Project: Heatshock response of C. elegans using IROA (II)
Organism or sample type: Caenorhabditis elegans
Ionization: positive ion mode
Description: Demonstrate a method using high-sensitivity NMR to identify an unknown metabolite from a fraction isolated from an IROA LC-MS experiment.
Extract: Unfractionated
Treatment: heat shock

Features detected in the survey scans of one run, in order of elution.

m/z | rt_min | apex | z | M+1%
249.0466 | 4.23 | 1.9e6 | - | -
231.0839 | 4.24 | 3.2e6 | - | -
251.1300 | 4.26 | 1.9e7 | - | -
250.1267 | 4.26 | 1.4e7 | - | -
243.1033 | 4.26 | 1.2e7 | 1 | 25
225.1347 | 4.26 | 9.1e6 | - | -
249.1234 | 4.26 | 5.7e6 | - | -
248.1200 | 4.26 | 3.8e6 | - | -
102.0914 | 4.26 | 3.1e6 | 1 | 7
80.0495 | 4.26 | 2.5e6 | - | -
247.1167 | 4.26 | 2.3e6 | - | -
202.1075 | 4.26 | 1.7e6 | - | -
267.1040 | 4.26 | 1.6e6 | - | -
226.1381 | 4.26 | 1.4e7 | - | -
224.1315 | 4.26 | 6.2e6 | - | -
258.0739 | 4.26 | 2.4e6 | - | -
208.1459 | 4.27 | 6.6e6 | - | -
199.1158 | 4.27 | 6.2e6 | - | -
154.1339 | 4.27 | 3.7e6 | - | -
200.1191 | 4.27 | 2.8e6 | - | -
170.5627 | 4.27 | 1.7e6 | - | -
207.1426 | 4.27 | 3.5e6 | - | -
161.1574 | 4.27 | 2.8e6 | - | -
197.1003 | 4.28 | 1.6e7 | 1 | 23
203.1204 | 4.28 | 5.0e6 | - | -
179.0704 | 4.28 | 3.6e6 | - | -
188.1006 | 4.28 | 3.6e6 | - | -
144.1026 | 4.28 | 3.5e6 | - | -
136.0758 | 4.28 | 3.3e6 | - | -
187.0973 | 4.28 | 2.1e6 | - | -
143.0993 | 4.28 | 1.9e6 | - | -
180.0737 | 4.28 | 1.7e6 | - | -
137.0598 | 4.28 | 1.6e6 | - | -
246.1536 | 4.29 | 3.7e6 | 1 | 29
237.1234 | 4.29 | 3.7e6 | - | -
238.1267 | 4.29 | 2.2e6 | - | -
245.1502 | 4.29 | 1.8e6 | - | -
428.1236 | 4.29 | 2.9e6 | - | -
443.1740 | 4.29 | 2.7e6 | - | -
444.1774 | 4.29 | 2.4e6 | - | -
